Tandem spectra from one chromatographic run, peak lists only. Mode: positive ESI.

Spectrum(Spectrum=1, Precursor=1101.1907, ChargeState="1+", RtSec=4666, moz=[190.0291, 201.1270, 202.9051, 212.0157, 255.8283, 364.2720, 375.8991, 636.4377, 664.6860, 794.9188, 929.8594, 1101.1980], rel_int=[24, 55, 24, 25, 29, 30, 33, 24, 27, 29, 29, 100])

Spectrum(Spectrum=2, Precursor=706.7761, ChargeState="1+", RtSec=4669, moz=[282.3188, 296.3398, 324.3953, 338.4008, 339.3759, 352.4307, 538.6552, 548.6772, 576.7224, 577.7252, 578.7264, 594.7178, 595.7140, 618.7770], rel_int=[38, 7, 6, 61, 9, 10, 12, 18, 100, 26, 23, 20, 6, 6])

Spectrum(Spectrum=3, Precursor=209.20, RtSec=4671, moz=[149.0231, 166.0855, 167.0679, 191.0742], rel_int=[100, 3, 52, 73])

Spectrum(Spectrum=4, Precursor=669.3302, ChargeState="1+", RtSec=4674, moz=[277.3415, 295.2356, 311.3549, 339.9873, 552.7020, 609.6812, 611.6067, 613.6149, 631.0238, 650.8916, 652.2064], rel_int=[8, 70, 5, 22, 19, 4, 4, 4, 2, 14, 100])

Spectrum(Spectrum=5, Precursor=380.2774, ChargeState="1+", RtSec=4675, moz=[227.1598, 268.1416, 293.3637, 295.2539, 310.1254, 321.1028, 326.3622, 336.1196, 344.2603, 345.1371, 362.3723, 363.2992, 364.3702, 371.3799], rel_int=[9, 13, 10, 12, 15, 9, 12, 9, 9, 9, 100, 47, 11, 10])

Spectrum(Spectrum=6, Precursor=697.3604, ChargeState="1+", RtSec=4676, moz=[311.3838, 323.3325, 339.9982, 340.9123, 536.7122, 552.8551, 566.8224, 580.8311, 621.4700, 661.5409, 662.6218, 669.4434, 678.6229, 680.2278], rel_int=[6, 97, 17, 3, 3, 3, 4, 23, 5, 3, 3, 3, 3, 100])

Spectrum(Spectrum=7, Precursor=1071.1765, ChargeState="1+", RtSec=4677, moz=[281.2795, 354.7410, 716.4890, 762.0159, 819.1084, 832.7422, 1011.2312, 1034.9417, 1036.2662, 1039.2722, 1041.4370, 1052.6609, 1053.4227, 1054.2407], rel_int=[4, 5, 3, 4, 3, 4, 3, 5, 9, 3, 3, 15, 49, 100])

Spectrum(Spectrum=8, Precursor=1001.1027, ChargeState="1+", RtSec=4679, moz=[268.9161, 506.8226, 647.8274, 674.7306, 856.2040, 895.2883, 923.9976, 929.0534, 941.2067, 955.2263, 963.3258, 966.3011, 983.3245, 984.1487], rel_int=[5, 4, 5, 3, 5, 4, 4, 5, 5, 10, 3, 13, 70, 100])

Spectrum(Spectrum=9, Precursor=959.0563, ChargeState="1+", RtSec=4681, moz=[169.0156, 230.2343, 334.1273, 523.0964, 547.7316, 594.7709, 646.7225, 647.7167, 660.1041, 675.9387, 860.9723, 941.0488, 942.0479, 959.0586], rel_int=[2, 2, 2, 2, 2, 2, 8, 2, 2, 2, 2, 8, 4, 100])

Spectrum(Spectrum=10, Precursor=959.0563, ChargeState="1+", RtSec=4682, moz=[311.0665, 603.5790, 659.6881, 924.0436, 941.0969, 942.0954], rel_int=[2, 7, 9, 3, 35, 100])

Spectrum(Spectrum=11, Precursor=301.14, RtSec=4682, moz=[240.2317, 282.3145, 283.3177, 298.0626, 301.1397], rel_int=[6, 8, 2, 1, 100])

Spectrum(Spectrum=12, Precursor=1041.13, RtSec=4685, moz=[938.9949, 943.1516, 967.1939, 980.9297, 982.3499, 983.4036, 1005.0776, 1006.1505, 1007.2004, 1011.1990, 1012.2451, 1012.9960, 1023.2360, 1024.1747], rel_int=[4, 17, 7, 4, 4, 4, 9, 15, 4, 6, 5, 5, 67, 100])

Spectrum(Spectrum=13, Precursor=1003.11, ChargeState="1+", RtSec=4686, moz=[629.3492, 704.0295, 743.6699, 831.1870, 840.9843, 914.5485, 927.1762, 930.2073, 960.3762, 967.0174, 971.0919, 985.1702, 986.1421, 987.1555], rel_int=[6, 9, 6, 6, 10, 8, 7, 6, 5, 7, 14, 51, 100, 7])

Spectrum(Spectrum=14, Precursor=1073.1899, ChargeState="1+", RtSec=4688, moz=[357.3770, 363.3334, 372.4251, 436.2042, 510.5040, 540.8458, 555.4630, 624.8271, 1017.0955, 1041.2800, 1055.0024, 1056.0140, 1056.9227, 1073.1870], rel_int=[3, 5, 8, 3, 4, 3, 3, 4, 3, 3, 19, 100, 7, 68])

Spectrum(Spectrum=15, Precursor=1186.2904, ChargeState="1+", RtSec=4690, moz=[578.5940, 624.5839, 640.1453, 654.5806, 1028.2456, 1128.2775, 1130.4600, 1132.1202, 1134.3479, 1138.2186, 1151.4935, 1152.3070, 1169.3197, 1170.3779], rel_int=[7, 6, 5, 5, 5, 4, 6, 14, 8, 6, 11, 9, 100, 17])

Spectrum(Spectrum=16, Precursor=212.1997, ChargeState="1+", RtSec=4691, moz=[58.0091, 124.0683, 127.0603, 150.1649, 152.1941, 155.0895, 166.1021, 167.1547, 170.0775, 171.1945, 179.2091, 180.2172, 194.1721, 195.2036], rel_int=[76, 9, 12, 35, 77, 65, 100, 8, 18, 11, 17, 17, 90, 71])

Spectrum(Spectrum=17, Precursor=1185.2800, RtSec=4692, moz=[537.4925, 607.6469, 849.9185, 909.1844, 1109.3767, 1129.3458, 1132.4540, 1141.4644, 1149.1792, 1150.3798, 1167.4783, 1168.4058, 1179.5747, 1185.2815], rel_int=[4, 4, 3, 4, 10, 3, 4, 4, 8, 15, 35, 30, 9, 100])

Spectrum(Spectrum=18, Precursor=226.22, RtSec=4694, moz=[138.1462, 141.1869, 152.1910, 164.1466, 166.1279, 167.1408, 168.2039, 180.1484, 181.0050, 184.1432, 185.0779, 193.1874, 208.1758, 209.0545], rel_int=[30, 12, 12, 10, 49, 13, 12, 83, 7, 11, 28, 29, 100, 49])

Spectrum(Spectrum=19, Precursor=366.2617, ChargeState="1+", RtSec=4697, moz=[196.2279, 203.1535, 240.1732, 254.2472, 279.1667, 280.0927, 291.1061, 295.2961, 308.2253, 309.1184, 321.6673, 340.0746, 348.3239, 358.1158], rel_int=[6, 8, 11, 10, 7, 7, 5, 5, 8, 100, 9, 41, 30, 6])

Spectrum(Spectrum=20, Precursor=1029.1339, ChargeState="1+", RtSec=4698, moz=[211.0893, 267.2654, 284.3427, 294.7687, 538.6649, 615.6216, 711.7802, 777.2111, 874.2078, 881.2950, 994.4089, 1004.1334, 1011.3521, 1012.2390], rel_int=[4, 3, 2, 2, 3, 2, 3, 3, 2, 2, 2, 2, 54, 100])

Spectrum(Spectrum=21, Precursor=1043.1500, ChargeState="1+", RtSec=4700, moz=[211.0839, 356.4125, 369.4445, 520.8596, 715.7061, 771.0757, 791.5372, 939.7811, 1006.2003, 1007.6711, 1008.2971, 1024.6598, 1025.3529, 1026.2246], rel_int=[3, 6, 4, 4, 3, 4, 5, 4, 4, 5, 11, 9, 31, 100])

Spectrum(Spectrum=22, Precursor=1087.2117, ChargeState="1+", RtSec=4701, moz=[235.2625, 315.8680, 511.4377, 835.3980, 958.1469, 985.2779, 986.7805, 1018.1802, 1031.1650, 1051.1649, 1052.2086, 1068.6665, 1069.4001, 1070.2858], rel_int=[9, 8, 9, 11, 17, 12, 9, 11, 18, 10, 16, 36, 52, 100])

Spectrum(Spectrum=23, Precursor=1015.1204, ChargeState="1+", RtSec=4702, moz=[356.4113, 608.8531, 647.8640, 687.8173, 716.0168, 730.9419, 873.6845, 924.2890, 957.7247, 978.5181, 983.4156, 997.2415, 998.2910, 1015.1326], rel_int=[7, 5, 5, 11, 6, 6, 6, 5, 6, 5, 6, 39, 51, 100])

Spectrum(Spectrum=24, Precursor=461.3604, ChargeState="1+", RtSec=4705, moz=[99.0886, 141.1401, 149.0497, 155.1782, 167.1011, 287.8092, 289.1431, 303.1849, 307.2020, 321.3090, 403.2578, 443.3871, 444.3056], rel_int=[42, 81, 8, 62, 4, 4, 100, 74, 37, 29, 3, 6, 2])

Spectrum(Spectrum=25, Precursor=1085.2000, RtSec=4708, moz=[472.4031, 575.8981, 753.9061, 774.7980, 902.9642, 931.0822, 953.8541, 979.3914, 1025.2002, 1048.7849, 1050.0906, 1066.6193, 1067.3390, 1068.1981], rel_int=[5, 5, 5, 5, 5, 7, 5, 6, 5, 5, 40, 18, 49, 100])

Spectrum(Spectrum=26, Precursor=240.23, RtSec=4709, moz=[100.1164, 133.1526, 164.1755, 169.1916, 180.2176, 181.1610, 182.0722, 184.2039, 198.1902, 200.0168, 206.2209, 208.0916, 222.1489, 223.2564], rel_int=[100, 9, 13, 51, 66, 59, 85, 9, 13, 8, 12, 24, 72, 55])

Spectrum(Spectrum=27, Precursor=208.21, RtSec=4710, moz=[100.1116, 182.1915], rel_int=[79, 100])

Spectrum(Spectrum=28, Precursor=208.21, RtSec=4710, moz=[112.0621, 149.0981, 166.0942, 167.0951, 191.2198], rel_int=[8, 66, 53, 62, 100])

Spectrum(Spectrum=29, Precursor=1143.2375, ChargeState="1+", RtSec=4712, moz=[1045.2533, 1074.3739, 1090.4701, 1107.5017, 1108.7704, 1125.4504, 1126.3495, 1127.1119], rel_int=[2, 3, 3, 3, 4, 9, 100, 2])

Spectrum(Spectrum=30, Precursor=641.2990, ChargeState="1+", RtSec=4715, moz=[267.1841, 267.8355, 313.1500, 339.9608, 453.2817, 511.4400, 514.4212, 524.6558, 551.1335, 553.3428, 562.7022, 606.3843, 623.6550, 624.3770], rel_int=[62, 4, 3, 27, 4, 3, 3, 6, 3, 3, 4, 3, 24, 100])

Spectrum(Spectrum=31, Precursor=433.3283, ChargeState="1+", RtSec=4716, moz=[85.0847, 127.1022, 141.1185, 148.9997, 275.1678, 288.1634, 289.1210, 293.2646, 307.2513, 320.9614, 323.0742, 373.2831, 415.4172, 416.3054], rel_int=[56, 74, 87, 25, 100, 11, 97, 28, 29, 8, 8, 3, 12, 7])

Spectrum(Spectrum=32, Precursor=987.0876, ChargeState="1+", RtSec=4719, moz=[450.5416, 659.7633, 664.8097, 687.7361, 969.0640, 970.1354], rel_int=[3, 3, 2, 3, 17, 100])

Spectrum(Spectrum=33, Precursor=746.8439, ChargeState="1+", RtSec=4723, moz=[184.0729, 746.8442], rel_int=[1, 100])

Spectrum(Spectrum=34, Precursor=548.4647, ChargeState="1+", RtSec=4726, moz=[106.8530, 143.8332, 179.9665, 189.0517, 236.8087, 253.8329, 490.3322], rel_int=[12, 14, 14, 15, 13, 13, 100])

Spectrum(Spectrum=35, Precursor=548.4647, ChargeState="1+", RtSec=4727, moz=[121.0736, 311.3006, 348.3990, 361.3720, 460.6826, 461.3105, 478.5832, 490.4304, 491.4524, 505.7027, 512.3806, 530.5648, 531.3414, 532.0031], rel_int=[12, 8, 14, 9, 9, 11, 14, 100, 28, 11, 13, 100, 72, 8])

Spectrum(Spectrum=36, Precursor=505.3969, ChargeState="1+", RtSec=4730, moz=[151.1783, 227.2040, 239.2025, 334.8610, 375.9251, 418.3147, 459.2369, 462.5144, 477.3747, 478.6901, 487.5444, 488.5133, 489.1797, 497.0856], rel_int=[18, 12, 16, 11, 15, 12, 20, 27, 18, 14, 42, 100, 30, 44])

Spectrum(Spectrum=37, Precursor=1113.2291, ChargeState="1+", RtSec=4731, moz=[267.3206, 300.2640, 505.6876, 575.7770, 671.7349, 717.8578, 840.1431, 988.1092, 1054.2712, 1066.5264, 1079.3972, 1095.5494, 1096.4407, 1097.2616], rel_int=[6, 4, 3, 3, 8, 3, 3, 3, 8, 3, 5, 16, 30, 100])

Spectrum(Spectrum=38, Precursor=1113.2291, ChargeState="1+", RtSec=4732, moz=[324.9693, 605.6605, 641.7789, 772.7581, 1027.4390, 1054.0355, 1055.3113, 1067.4426, 1077.3816, 1078.2832, 1093.6644, 1094.7628, 1095.6495, 1096.4319], rel_int=[5, 4, 4, 4, 6, 5, 6, 5, 7, 9, 7, 27, 79, 100])

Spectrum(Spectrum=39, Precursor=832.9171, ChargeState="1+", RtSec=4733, moz=[124.9993, 184.0727, 185.0766, 300.3250, 328.3575, 338.3765, 744.8238, 832.9182], rel_int=[3, 100, 2, 31, 2, 22, 2, 15])

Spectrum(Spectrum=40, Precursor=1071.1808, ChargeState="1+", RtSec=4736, moz=[225.2280, 239.2872, 253.2159, 267.2739, 964.1549, 1036.0664, 1052.0352, 1053.2452, 1054.1709], rel_int=[4, 2, 2, 3, 5, 5, 3, 33, 100])

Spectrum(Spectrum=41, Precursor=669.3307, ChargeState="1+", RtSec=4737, moz=[125.1598, 277.3394, 295.2382, 311.3712, 340.0091, 552.7579, 609.3749, 650.2218, 651.6517, 652.3406, 660.5135], rel_int=[2, 5, 75, 3, 19, 17, 3, 2, 26, 100, 3])

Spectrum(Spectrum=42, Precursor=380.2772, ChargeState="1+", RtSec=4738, moz=[109.0038, 138.0054, 222.0492, 252.2666, 268.1981, 277.2980, 280.2590, 281.3434, 320.2190, 322.2940, 338.3961, 344.2964, 362.2848, 363.4247], rel_int=[12, 9, 16, 10, 21, 14, 13, 14, 8, 20, 14, 15, 100, 28])

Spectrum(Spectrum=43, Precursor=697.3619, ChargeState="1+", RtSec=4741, moz=[305.3242, 340.1301, 441.4044, 524.4335, 552.6655, 566.7921, 580.7829, 583.5718, 615.2773, 638.9261, 639.6696, 678.9609, 680.2610, 680.9434], rel_int=[17, 26, 3, 3, 5, 3, 38, 3, 3, 4, 3, 7, 100, 6])

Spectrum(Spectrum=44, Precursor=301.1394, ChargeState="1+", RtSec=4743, moz=[90.0949, 112.9423, 120.9455, 138.9408, 171.1685, 240.2305, 245.0770, 264.0002, 273.0773, 282.3139, 283.3166, 283.8172, 301.1394], rel_int=[1, 1, 1, 1, 1, 4, 1, 1, 1, 2, 1, 1, 100])

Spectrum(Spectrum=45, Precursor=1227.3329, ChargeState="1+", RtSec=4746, moz=[634.6529, 855.0994, 936.1301, 941.1841, 961.3374, 1073.0991, 1130.4982, 1167.3335, 1174.5006, 1191.4062, 1192.4471, 1207.8199, 1209.3319, 1210.3906], rel_int=[16, 17, 15, 15, 21, 14, 15, 31, 16, 19, 73, 12, 79, 100])

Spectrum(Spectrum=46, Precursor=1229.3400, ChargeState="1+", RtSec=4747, moz=[613.7485, 723.7576, 822.8655, 935.7760, 1153.2474, 1174.3306, 1176.3932, 1180.5170, 1192.7139, 1193.5656, 1194.4465, 1211.4769, 1212.4607, 1227.0883], rel_int=[5, 6, 3, 3, 6, 4, 4, 5, 4, 7, 18, 100, 17, 6])

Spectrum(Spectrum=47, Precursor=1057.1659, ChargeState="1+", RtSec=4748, moz=[384.4246, 484.6701, 606.4680, 663.0037, 966.2285, 976.9071, 997.4809, 1005.9540, 1007.1777, 1011.3486, 1022.2824, 1023.0284, 1039.2095, 1040.2842], rel_int=[22, 16, 12, 12, 13, 19, 12, 14, 19, 17, 22, 21, 58, 100])

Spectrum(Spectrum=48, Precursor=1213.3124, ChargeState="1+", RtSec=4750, moz=[558.7791, 682.0129, 1068.8212, 1099.1503, 1131.8517, 1147.5787, 1151.9125, 1153.9196, 1160.6119, 1177.1523, 1178.5444, 1195.4302, 1196.4124, 1197.0505], rel_int=[6, 4, 5, 7, 8, 8, 5, 7, 6, 7, 83, 36, 100, 4])

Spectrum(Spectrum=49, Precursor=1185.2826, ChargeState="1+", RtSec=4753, moz=[1132.4900, 1150.6410, 1155.3630, 1168.3583], rel_int=[2, 3, 2, 100])

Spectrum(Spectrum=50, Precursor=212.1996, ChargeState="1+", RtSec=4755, moz=[72.0624, 100.1289, 118.0473, 122.1203, 152.1902, 154.1664, 155.1667, 166.1081, 168.1918, 170.1441, 178.1675, 179.2253, 194.1897, 195.1034], rel_int=[100, 25, 5, 12, 71, 24, 32, 35, 14, 11, 7, 37, 50, 41])

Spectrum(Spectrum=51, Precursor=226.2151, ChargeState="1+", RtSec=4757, moz=[57.9708, 72.0993, 127.0411, 142.1297, 151.1198, 155.0998, 166.1533, 167.1354, 168.1279, 169.1869, 180.1694, 185.0387, 208.1460, 209.1719], rel_int=[10, 28, 9, 8, 9, 12, 59, 13, 23, 19, 66, 12, 100, 50])

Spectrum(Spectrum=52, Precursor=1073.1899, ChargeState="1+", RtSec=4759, moz=[426.1967, 466.4365, 604.8525, 609.6454, 666.8762, 793.0547, 805.8101, 952.8040, 984.2454, 1027.3625, 1034.3933, 1037.6600, 1055.3514, 1056.2809], rel_int=[6, 11, 7, 9, 6, 10, 8, 14, 8, 8, 11, 13, 42, 100])

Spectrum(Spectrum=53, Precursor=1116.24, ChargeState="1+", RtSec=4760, moz=[341.2429, 357.4297, 575.2283, 603.7691, 643.6774, 733.1683, 873.8528, 979.3707, 1054.9443, 1089.4498, 1093.2742, 1097.6907, 1098.6638, 1099.3625], rel_int=[11, 9, 7, 6, 7, 10, 7, 11, 14, 8, 6, 14, 58, 100])

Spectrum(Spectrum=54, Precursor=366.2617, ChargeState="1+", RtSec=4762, moz=[174.1252, 198.1402, 211.0889, 267.1311, 279.2638, 306.2651, 308.9969, 310.9641, 321.3099, 324.0220, 340.1548, 348.3481, 349.3560, 350.1366], rel_int=[4, 3, 4, 4, 5, 13, 100, 7, 22, 4, 35, 29, 32, 4])

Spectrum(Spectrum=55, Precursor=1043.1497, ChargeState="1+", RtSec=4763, moz=[479.4323, 633.7469, 687.7808, 731.9478, 739.0076, 742.9316, 899.4705, 969.3774, 984.0149, 1008.3201, 1009.2993, 1025.2382, 1026.2908, 1026.9609], rel_int=[3, 4, 9, 3, 4, 4, 6, 3, 4, 7, 10, 46, 100, 7])

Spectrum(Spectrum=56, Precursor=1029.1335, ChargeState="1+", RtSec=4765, moz=[325.3510, 617.5359, 644.2203, 664.8935, 766.8780, 970.7808, 991.1171, 1010.9760, 1012.1179, 1013.2469], rel_int=[3, 3, 2, 4, 2, 3, 3, 4, 12, 100])

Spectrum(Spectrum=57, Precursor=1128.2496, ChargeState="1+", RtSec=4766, moz=[356.4196, 395.2637, 605.5755, 616.5847, 706.0736, 774.9753, 848.0636, 882.0873, 939.0983, 976.2043, 1015.0385, 1069.1075, 1111.0322, 1112.4103], rel_int=[16, 9, 8, 12, 7, 8, 7, 9, 7, 7, 7, 13, 22, 100])

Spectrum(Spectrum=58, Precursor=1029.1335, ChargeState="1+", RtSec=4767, moz=[457.8747, 493.4812, 633.1045, 818.3281, 969.8015, 999.0258, 1011.5761, 1012.3169], rel_int=[2, 3, 2, 2, 3, 4, 29, 100])

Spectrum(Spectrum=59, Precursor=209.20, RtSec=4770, moz=[139.0923, 149.0290, 167.0084, 167.8429, 182.2224, 191.0153], rel_int=[9, 100, 57, 2, 6, 85])

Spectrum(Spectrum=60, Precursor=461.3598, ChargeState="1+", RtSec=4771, moz=[85.0951, 99.0860, 141.1726, 149.0533, 155.1544, 167.0642, 289.1811, 303.1140, 307.2233, 321.2458, 403.3115, 443.3668, 444.3056], rel_int=[39, 46, 95, 12, 73, 5, 100, 82, 41, 38, 4, 3, 6])

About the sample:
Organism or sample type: Homo sapiens
Acquired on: LTQ Orbitrap Velos
Sample: method: lipidomics, positive mode, HSS T3 column, LTQ Orbitrap Velos; material: primary human microvascular endothelial cells; time: 24 h; extract: MPLEx chloroform phase (lipids); treatment: mock infection
Project: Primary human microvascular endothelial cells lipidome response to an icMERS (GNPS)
